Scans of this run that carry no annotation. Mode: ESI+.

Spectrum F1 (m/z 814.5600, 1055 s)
<MZ>342.4012 627.6311 628.6257 629.5768 715.6107 716.6343</MZ>
<RelativeIntensity>27 151 413 1000 51 25</RelativeIntensity>

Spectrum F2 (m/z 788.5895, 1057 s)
<MZ>603.5253 647.5217 730.5415</MZ>
<RelativeIntensity>811 1000 279</RelativeIntensity>

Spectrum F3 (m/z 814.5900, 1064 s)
<MZ>627.6742 628.6981 629.5883 715.6351</MZ>
<RelativeIntensity>158 378 1000 28</RelativeIntensity>

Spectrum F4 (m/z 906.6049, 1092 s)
<MZ>175.1122 287.1343 397.2200 409.2472 429.0919 430.3488 432.3163 450.7032 480.3940 528.4169 564.4080 591.5858 597.4554 599.4547 625.3241 626.4917 629.6688 640.4183 652.4750 673.4830 679.4608 684.6002 721.7081 776.6018 792.6797 805.7635 811.7692 845.9099 846.7454 847.6324 848.7128 860.7420 870.5915 887.9247 888.9518 889.7824</MZ>
<RelativeIntensity>120 453 114 112 400 146 137 119 211 244 174 149 326 144 137 197 658 143 149 188 320 137 166 141 121 253 117 450 333 206 162 123 177 244 750 1000</RelativeIntensity>

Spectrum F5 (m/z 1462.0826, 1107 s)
<MZ>704.6316 706.5610 720.5812 756.5989 757.5898 758.6156 770.6249 889.6411 939.6804 940.7468 941.7308 942.6616 1403.1770</MZ>
<RelativeIntensity>38 856 127 1000 57 41 132 47 79 65 70 24 50</RelativeIntensity>

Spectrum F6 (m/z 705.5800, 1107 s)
<MZ>184.0733 185.0769 186.0775</MZ>
<RelativeIntensity>1000 265 110</RelativeIntensity>

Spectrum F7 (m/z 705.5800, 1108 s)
<MZ>184.0781 185.0581 186.0929 686.6612 687.6665</MZ>
<RelativeIntensity>1000 311 99 31 112</RelativeIntensity>

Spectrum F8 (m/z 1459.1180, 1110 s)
<MZ>703.6428 717.7358 756.6168 757.5258 770.6271 939.6646 940.7017</MZ>
<RelativeIntensity>548 29 814 21 90 1000 26</RelativeIntensity>

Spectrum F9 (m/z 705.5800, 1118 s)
<MZ>125.0000 184.0733 185.0769 186.0776</MZ>
<RelativeIntensity>24 1000 261 107</RelativeIntensity>

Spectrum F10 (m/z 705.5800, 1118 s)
<MZ>184.1071 185.0707 186.0954 686.6949 687.6747</MZ>
<RelativeIntensity>1000 255 89 58 106</RelativeIntensity>

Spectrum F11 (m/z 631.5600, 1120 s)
<MZ>271.3158 272.3024 341.4143 342.3560 343.3194 346.3667</MZ>
<RelativeIntensity>61 60 847 1000 154 26</RelativeIntensity>

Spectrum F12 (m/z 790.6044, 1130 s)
<MZ>95.0857 119.1516 127.0297 184.0731 605.5355 649.5172 651.0521 775.1957 777.6169</MZ>
<RelativeIntensity>69 55 51 1000 127 163 61 68 62</RelativeIntensity>

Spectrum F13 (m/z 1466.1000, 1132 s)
<MZ>732.6957 733.6722 734.6663 746.7043 747.6670 748.6725 915.7405 916.7213 917.8447 1406.2598 1407.2770</MZ>
<RelativeIntensity>715 1000 394 104 145 64 34 53 32 21 43</RelativeIntensity>

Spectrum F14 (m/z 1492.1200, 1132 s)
<MZ>732.6680 733.6763 734.6678 746.7103 747.6434 748.6577 758.6700 759.6766 760.7457 772.7094 773.6989 774.7849 915.7357 916.6737 941.8245 942.8326 1432.2217 1433.1813</MZ>
<RelativeIntensity>638 805 301 99 126 52 676 1000 353 84 121 62 48 50 35 50 45 68</RelativeIntensity>

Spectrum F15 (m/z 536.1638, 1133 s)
<MZ>147.0657 149.0449 167.0555 221.0844 223.0637 225.0432 239.0952 281.0512 299.0619 326.9660 341.0178 344.9766 355.0704 359.0286 415.0369 503.1069</MZ>
<RelativeIntensity>87 553 98 135 118 43 55 1000 897 104 154 210 31 143 572 30</RelativeIntensity>

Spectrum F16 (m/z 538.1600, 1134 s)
<MZ>147.0656 149.0449 150.0437 151.0416 167.0554 169.0526 221.0841 222.0852 223.0656 224.0639 225.0531 239.0945 241.0918 281.0512 282.0517 283.0484 299.0617 300.0622 301.0591 326.9647 327.9660 328.9630 341.0169 342.0182 343.0153 344.9767 345.9761 346.9737 357.0710 359.0286 360.0299 361.0256 415.0359 416.0369 417.0352 505.1064</MZ>
<RelativeIntensity>193 938 108 250 140 40 171 57 159 36 67 72 30 939 488 1000 808 410 848 65 63 155 91 60 187 124 91 317 56 66 55 173 138 202 967 61</RelativeIntensity>

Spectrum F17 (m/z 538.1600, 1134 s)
<MZ>281.0413 282.0596 283.0818 299.0230 301.0218 504.2407 505.1192 520.2439 521.1483 521.8016</MZ>
<RelativeIntensity>90 55 110 40 34 67 447 146 1000 28</RelativeIntensity>

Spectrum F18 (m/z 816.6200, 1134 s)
<MZ>121.1005 184.0731 185.9219 185.9329 205.1920 229.7642 240.9164 273.8358 341.3046 342.3077 343.3105 344.9394 478.3194 498.0220 575.8680 575.8958 581.8964 629.5507 630.5495 631.5583 633.4846 704.5758 719.6573</MZ>
<RelativeIntensity>112 270 63 53 80 62 63 69 310 500 245 65 73 91 57 58 61 139 156 1000 117 82 66</RelativeIntensity>

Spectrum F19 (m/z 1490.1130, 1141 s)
<MZ>732.6038 746.6263 758.6305 772.6356 915.6691 941.6758 1431.0577</MZ>
<RelativeIntensity>926 142 1000 139 52 56 46</RelativeIntensity>

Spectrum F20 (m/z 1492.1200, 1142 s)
<MZ>732.6393 733.6221 734.6341 746.6443 747.6447 748.6154 758.6801 759.6656 760.6268 772.6385 773.6506 774.6361 915.7001 916.6819 917.7441 941.7086 942.7930 1432.1682 1433.1404</MZ>
<RelativeIntensity>688 843 272 100 134 51 695 1000 324 114 143 52 42 50 25 43 55 42 52</RelativeIntensity>

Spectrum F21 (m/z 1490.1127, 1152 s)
<MZ>732.5920 746.6334 758.6155 772.6433 915.7334 941.7056 1431.0725</MZ>
<RelativeIntensity>919 137 1000 145 58 55 54</RelativeIntensity>

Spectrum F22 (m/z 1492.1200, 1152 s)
<MZ>732.6061 733.6104 734.6031 746.6476 747.6313 748.6168 758.6422 759.6359 760.6278 772.6417 773.6585 774.6329 915.6697 916.7407 941.6926 942.6582 943.7495 1432.1572 1433.0917</MZ>
<RelativeIntensity>719 930 299 100 160 56 763 1000 412 118 157 54 37 67 38 53 27 42 63</RelativeIntensity>

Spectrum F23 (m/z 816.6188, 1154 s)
<MZ>629.6340 630.6451 631.6393 675.6572 758.6732</MZ>
<RelativeIntensity>99 151 1000 91 500</RelativeIntensity>

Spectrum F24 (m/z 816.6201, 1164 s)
<MZ>629.7496 630.6459 631.6226 632.3677 675.6250 758.7070</MZ>
<RelativeIntensity>36 77 691 29 338 1000</RelativeIntensity>

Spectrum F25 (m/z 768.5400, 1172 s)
<MZ>91.0541 95.0853 105.0696 109.1009 119.0857 121.1011 133.1012 135.1172 146.9818 184.0734 185.0770 203.1797 204.1826 265.2519 266.2563 331.2840 339.2894 340.2927 341.2959 563.5031 585.4849 625.5182 626.5234 627.5259 709.4788</MZ>
<RelativeIntensity>25 42 28 30 28 39 22 22 259 322 45 45 39 38 37 28 205 301 142 133 354 86 210 1000 184</RelativeIntensity>

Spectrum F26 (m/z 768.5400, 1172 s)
<MZ>585.4987 625.5784 626.6193 627.5579 709.4914</MZ>
<RelativeIntensity>107 94 257 1000 466</RelativeIntensity>

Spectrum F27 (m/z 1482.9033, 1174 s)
<MZ>625.8739 630.9944 665.0980 716.7463 722.7147 723.8811 735.0138 736.0094 759.6576 760.6455 766.6763 769.7575 807.8912 818.7705 826.4210 844.7701 875.9242 879.7622 1100.8983 1189.9471 1190.9910 1191.9283 1279.9795 1299.4128 1391.4460 1423.3048 1465.1370</MZ>
<RelativeIntensity>36 93 21 72 176 151 101 42 166 149 60 93 99 69 125 35 62 42 53 226 221 1000 24 57 44 31 160</RelativeIntensity>

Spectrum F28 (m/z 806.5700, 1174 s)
<MZ>146.9820 184.0736 465.2375 601.5198 623.5021 747.4941 806.5684</MZ>
<RelativeIntensity>484 69 21 274 1000 529 310</RelativeIntensity>

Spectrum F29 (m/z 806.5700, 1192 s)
<MZ>146.9819 184.0736 491.2540 601.5198 623.5020 747.4939 806.5678</MZ>
<RelativeIntensity>390 29 22 234 1000 526 297</RelativeIntensity>

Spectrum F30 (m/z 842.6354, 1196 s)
<MZ>655.5544 656.7394 657.6683 701.6141 784.6235 785.2886</MZ>
<RelativeIntensity>39 41 540 106 1000 24</RelativeIntensity>

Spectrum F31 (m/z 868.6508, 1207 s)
<MZ>306.0827 504.4098 528.4456 564.4647 584.3247 612.5825 629.8289 681.7304 683.6396 727.6524 781.7110 786.6296 805.7137 808.7111 809.6430 810.7504 850.0289 850.7645 851.6420</MZ>
<RelativeIntensity>23 28 35 44 32 24 59 41 1000 127 74 29 37 103 109 992 28 48 41</RelativeIntensity>

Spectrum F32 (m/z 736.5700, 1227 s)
<MZ>124.9998 184.0733 185.0768 186.0775</MZ>
<RelativeIntensity>37 1000 248 100</RelativeIntensity>

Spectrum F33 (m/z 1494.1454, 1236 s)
<MZ>734.6409 748.6809 760.6600 761.6924 774.7153 917.6879 943.7430 1435.2361</MZ>
<RelativeIntensity>958 134 1000 21 153 60 65 57</RelativeIntensity>

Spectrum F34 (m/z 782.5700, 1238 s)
<MZ>146.9819 184.0737 467.2539 577.5194 599.5012 600.5068 723.4942 782.5673</MZ>
<RelativeIntensity>754 31 39 407 1000 22 742 483</RelativeIntensity>

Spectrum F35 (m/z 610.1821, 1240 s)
<MZ>147.0659 149.0451 167.0556 221.0847 225.0433 239.0953 266.9994 281.0516 285.0100 299.0622 326.9664 344.9772 355.0706 400.9853 415.0375 418.9958</MZ>
<RelativeIntensity>32 224 41 388 37 145 133 238 414 216 35 75 1000 203 99 77</RelativeIntensity>

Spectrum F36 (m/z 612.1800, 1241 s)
<MZ>147.0655 149.0449 150.0436 151.0415 167.0555 221.0845 222.0849 223.0807 239.0951 240.0958 241.0917 266.9987 268.0002 268.9956 281.0514 282.0515 283.0487 285.0096 286.0100 287.0070 299.0618 300.0625 301.0591 344.9763 346.9743 355.0702 356.0706 357.0678 400.9842 401.9856 402.9828 415.0355 416.0379 417.0351 418.9938 420.9940</MZ>
<RelativeIntensity>38 260 32 55 36 407 124 130 159 54 54 83 45 57 186 104 114 269 131 169 170 84 106 36 45 766 586 1000 69 97 182 50 68 128 34 72</RelativeIntensity>

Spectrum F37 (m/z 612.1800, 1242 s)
<MZ>221.0876 281.0372 282.0490 283.0251 355.0876 356.1056 357.0645 371.1276 372.1711 373.0943 578.1492 579.1854 595.1428</MZ>
<RelativeIntensity>52 46 22 36 682 595 1000 38 32 50 23 75 44</RelativeIntensity>

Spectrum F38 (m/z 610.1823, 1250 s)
<MZ>147.0656 149.0450 167.0554 221.0845 225.0433 239.0952 266.9992 281.0513 285.0098 299.0620 344.9770 355.0703 400.9852 415.0370 418.9956 489.0554</MZ>
<RelativeIntensity>30 151 24 289 23 114 74 177 253 173 45 1000 142 91 51 21</RelativeIntensity>

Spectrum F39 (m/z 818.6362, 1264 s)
<MZ>478.5318 504.4163 506.4930 530.5195 603.7205 633.6752 663.8279 664.6740 675.7470 677.6259 690.0225 690.8190 759.6996 760.6683 775.6577</MZ>
<RelativeIntensity>35 98 27 39 22 333 23 32 32 1000 24 29 60 185 74</RelativeIntensity>

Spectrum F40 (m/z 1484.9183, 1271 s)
<MZ>598.2252 648.8140 770.6842 808.7347 874.8079 936.7677 973.1045 1176.1841 1194.1388 1243.1284 1244.6111 1264.0310 1422.2112 1467.1271</MZ>
<RelativeIntensity>55 102 83 97 75 192 111 56 76 57 42 136 22 1000</RelativeIntensity>

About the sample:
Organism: Homo sapiens
Instrument: LTQ Orbitrap Velos
Material: hepatocarcinoma cell line cells
Treatment: mock infection (no virus)
Time: 72 h
Method: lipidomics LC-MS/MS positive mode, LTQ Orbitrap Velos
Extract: chloroform/methanol lipid phase (MPLEx)
Project: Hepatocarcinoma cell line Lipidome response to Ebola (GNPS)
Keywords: omics, lipidomics, Ebola
